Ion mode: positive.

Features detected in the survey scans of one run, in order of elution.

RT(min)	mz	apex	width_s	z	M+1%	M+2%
1.30	184.003	5.6e3	31	-	-	-
1.30	176.553	4.2e3	15	-	-	-
1.30	218.145	1.8e4	2	-	-	-
1.30	112.005	5.4e3	72	-	-	-
1.31	239.966	4.4e3	4	-	-	-
1.33	158.961	8.3e3	41	-	-	-
1.33	129.980	4.5e3	3	-	-	-
1.34	289.927	4.3e3	13	-	-	-
1.34	185.559	3.9e3	29	-	-	-
1.35	220.166	3.9e3	18	-	-	-
1.35	307.905	3.9e3	51	-	-	-
1.36	273.955	1.7e4	30	-	-	-
1.36	218.974	5.5e3	8	-	-	-
1.36	158.026	3.0e4	69	-	-	-
1.36	218.151	1.3e4	5	-	-	-
1.36	325.915	4.1e3	44	-	-	-
1.37	165.045	8.1e3	38	2	19	-
1.37	236.999	4.8e3	6	-	-	-
1.37	185.022	6.8e3	13	-	-	-
1.39	255.945	8.6e3	4	-	-	-
1.40	129.978	4.4e3	4	-	-	-
1.40	239.966	4.2e3	10	-	-	-
1.40	255.010	3.8e3	3	-	-	-
1.41	130.016	3.9e3	6	-	-	-
1.42	241.976	4.1e3	2	-	-	-
1.43	322.053	8.0e3	8	-	-	-
1.44	273.951	1.2e4	2	-	-	-
1.46	306.081	2.8e4	7	-	-	-
1.46	159.027	2.0e4	8	-	-	-
1.46	284.099	2.2e4	6	-	-	-
1.46	574.160	1.7e4	4	-	-	-
1.46	135.030	7.6e3	5	-	-	-
1.46	368.049	5.3e3	6	-	-	-
1.47	119.034	1.3e4	6	-	-	-
1.47	429.066	6.9e3	7	-	-	-
1.47	370.029	6.5e3	8	-	-	-
1.47	237.989	6.1e3	6	-	-	-
1.47	482.998	5.9e3	6	1	23	-
1.47	388.039	5.8e3	7	-	-	-
1.47	205.020	4.3e3	6	-	-	-
1.47	559.391	8.4e3	3	-	-	-
1.47	229.152	8.1e3	5	-	-	-
1.47	412.076	7.4e3	6	-	-	-
1.47	154.021	5.9e3	6	-	-	-
1.48	220.999	3.0e4	6	-	-	-
1.48	371.049	1.4e4	6	1	18	-
1.48	269.086	7.4e3	7	1	14	-
1.48	216.017	4.1e3	2	-	-	-
1.48	638.109	4.0e3	5	1	31	-
1.48	193.003	7.7e3	6	-	-	-
1.48	337.062	5.0e3	4	-	-	-
1.52	140.999	2.5e4	4	-	-	-
1.52	77.037	2.1e4	2	-	-	-
1.52	198.939	1.9e4	2	1	6	-
1.52	163.025	1.4e4	3	-	-	-
1.52	100.110	1.3e4	1	-	-	-
1.52	231.907	1.3e4	25	-	-	-
1.52	350.831	1.2e4	2	-	-	-
1.52	259.982	5.0e3	4	-	-	-
1.52	216.947	3.7e3	3	-	-	-
1.53	272.933	5.9e3	11	-	-	-
1.53	126.994	4.7e3	2	-	-	-
1.53	129.979	4.3e3	4	-	-	-
1.53	126.102	4.0e3	25	-	-	-
1.53	206.174	6.4e3	5	-	-	-
1.54	279.910	3.8e3	11	-	-	-
1.54	257.975	7.5e3	25	-	-	-
1.55	195.961	5.9e3	9	-	-	-
1.56	130.016	4.2e3	4	-	-	-
1.56	185.562	4.0e3	4	-	-	-
1.57	218.151	1.3e4	22	1	16	-
1.57	220.166	3.7e3	8	-	-	-
1.58	255.006	3.8e3	9	-	-	-
1.59	184.002	5.5e3	15	-	-	-
1.60	185.114	6.4e3	7	-	-	-
1.62	215.092	8.8e3	59	-	-	-
1.62	195.963	6.0e3	7	-	-	-
1.62	218.974	5.1e3	14	-	-	-
1.62	274.965	4.1e3	40	-	-	-
1.62	241.976	4.1e3	3	-	-	-
1.64	111.009	5.4e3	78	-	-	-
1.65	239.966	4.4e3	4	-	-	-
1.65	357.077	3.8e3	39	-	-	-
1.66	126.990	5.2e3	14	-	-	-
1.66	239.962	4.2e3	3	-	-	-
1.66	146.975	4.1e3	17	-	-	-
1.68	272.933	5.6e3	11	-	-	-
1.69	130.015	4.8e3	9	-	-	-
1.69	162.006	5.3e3	53	-	-	-
1.70	290.085	4.2e3	5	-	-	-
1.71	160.987	1.7e4	176	-	-	-
1.71	158.960	8.3e3	11	-	-	-
1.71	195.961	5.4e3	13	-	-	-
1.72	289.927	3.9e3	13	-	-	-
1.72	88.023	3.6e3	52	-	-	-
1.72	273.955	1.6e4	27	-	-	-
1.72	185.558	4.2e3	19	-	-	-
1.73	128.019	2.7e4	78	-	-	-
1.73	187.055	6.5e3	40	-	-	-
1.73	255.006	3.8e3	4	-	-	-
1.74	118.122	1.2e4	49	-	-	-
1.74	203.034	1.1e4	51	-	-	-
1.75	220.023	7.9e3	9	-	-	-
1.76	79.018	8.9e3	51	-	-	-
1.76	291.050	1.6e4	3	-	-	-
1.76	257.975	7.8e3	20	-	-	-
1.76	293.075	4.4e3	5	-	-	-
1.77	275.073	2.6e4	4	-	-	-
1.77	289.927	3.7e3	8	-	-	-
1.77	159.027	8.9e3	3	-	-	-
1.78	134.117	1.4e4	8	1	8	-
1.78	189.066	5.0e3	3	-	-	-
1.79	232.927	5.9e3	2	-	-	-
1.81	549.136	1.3e4	3	1	20	-
1.81	297.110	5.8e3	2	-	-	-
1.82	294.045	2.8e4	2	2	19	-
1.82	112.050	2.4e4	2	-	-	-
1.82	549.131	1.4e4	2	1	18	-
1.82	438.090	7.1e3	2	-	-	-
1.82	286.058	4.3e3	2	-	-	-
1.82	362.003	3.7e3	2	-	-	-
1.82	587.078	3.9e3	2	1	22	-
1.83	209.090	5.3e3	3	-	-	-
1.83	246.206	2.8e4	3	-	-	-
1.83	192.064	1.0e4	3	1	12	-
1.83	146.059	6.1e3	3	-	-	-
1.84	236.070	1.6e4	16	-	-	-
1.85	321.108	8.3e3	2	2	29	-
1.85	603.261	6.8e3	2	1	30	-
1.85	167.012	1.1e4	24	-	-	-
1.86	126.989	5.1e3	4	-	-	-
1.86	244.213	4.4e3	2	-	-	-
1.87	630.081	7.1e3	2	1	20	-
1.87	388.009	3.7e3	2	-	-	-
1.87	346.033	1.2e4	2	-	-	-
1.87	136.061	9.5e3	3	-	-	-
1.87	355.040	9.3e3	2	2	23	-
1.87	327.056	7.9e3	3	2	30	-
1.87	446.563	7.3e3	2	2	40	-
1.87	290.941	7.1e3	3	-	-	-
1.87	427.588	6.8e3	1	2	29	-
1.87	334.518	3.7e3	3	-	-	-
1.88	215.092	7.4e3	14	-	-	-
1.88	124.085	4.8e3	5	-	-	-
1.88	574.126	4.6e3	2	-	-	-
1.88	153.039	1.6e4	2	-	-	-
1.88	354.026	7.4e3	2	-	-	-
1.88	669.104	4.8e3	2	1	33	-
1.88	247.167	4.7e3	2	-	-	-
1.89	307.063	6.8e3	2	-	-	-
1.89	254.161	1.4e4	2	1	15	-
1.89	263.068	1.1e4	3	1	15	-
1.90	310.175	6.2e3	6	1	21	-
1.90	391.095	5.4e3	2	-	-	-
1.90	272.021	4.0e3	3	-	-	-
1.90	369.112	2.7e4	2	1	17	-
1.90	102.046	2.2e4	2	-	-	-
1.90	91.054	2.1e4	3	1	8	-
1.90	131.049	1.7e4	1	-	-	-
1.90	119.071	1.7e4	2	-	-	-
1.90	267.029	1.6e4	2	-	-	-
1.90	93.069	1.4e4	2	1	10	-
1.90	333.989	1.2e4	2	-	-	-
1.90	301.999	1.1e4	3	-	-	-
1.90	204.032	1.1e4	2	-	-	-
1.90	188.067	1.0e4	3	-	-	-
1.90	120.868	9.7e3	1	-	-	-
1.90	234.059	8.9e3	3	-	-	-
1.90	453.063	6.5e3	2	-	-	-
1.90	245.061	6.3e3	3	-	-	-
1.90	117.056	5.9e3	3	-	-	-
1.90	351.999	4.3e3	3	-	-	-
1.90	107.047	4.0e3	3	-	-	-
1.90	241.976	3.7e3	3	-	-	-
1.91	267.026	1.6e4	3	-	-	-
1.91	77.038	1.2e4	3	-	-	-
1.91	210.051	4.5e3	3	-	-	-
1.91	320.507	4.3e3	2	3	49	-
1.91	246.206	2.3e4	2	-	-	-
1.92	294.536	1.9e4	2	-	-	-
1.92	439.595	1.7e4	2	1	13	-
1.92	458.572	1.0e4	2	-	-	-
1.92	447.594	8.0e3	1	-	-	-
1.92	588.061	7.4e3	2	-	-	-
1.92	281.113	6.6e3	3	-	-	-
1.92	356.021	4.2e3	1	-	-	-
1.92	244.091	4.1e3	1	-	-	-
1.92	362.004	3.9e3	2	-	-	-
1.93	314.047	1.5e4	2	2	23	-
1.93	136.061	1.4e4	2	-	-	-
1.93	476.037	1.3e4	2	1	17	-
1.93	315.055	1.3e4	2	2	25	-
1.93	447.057	1.1e4	3	-	-	-
1.93	438.092	6.5e3	2	-	-	-
1.93	428.082	4.9e3	2	-	-	-
1.93	348.068	4.8e3	2	-	-	-
1.93	595.125	4.0e3	2	-	-	-
1.93	330.060	3.8e3	2	-	-	-
1.93	367.150	3.0e4	2	1	16	-
1.94	617.201	1.4e4	2	1	31	-
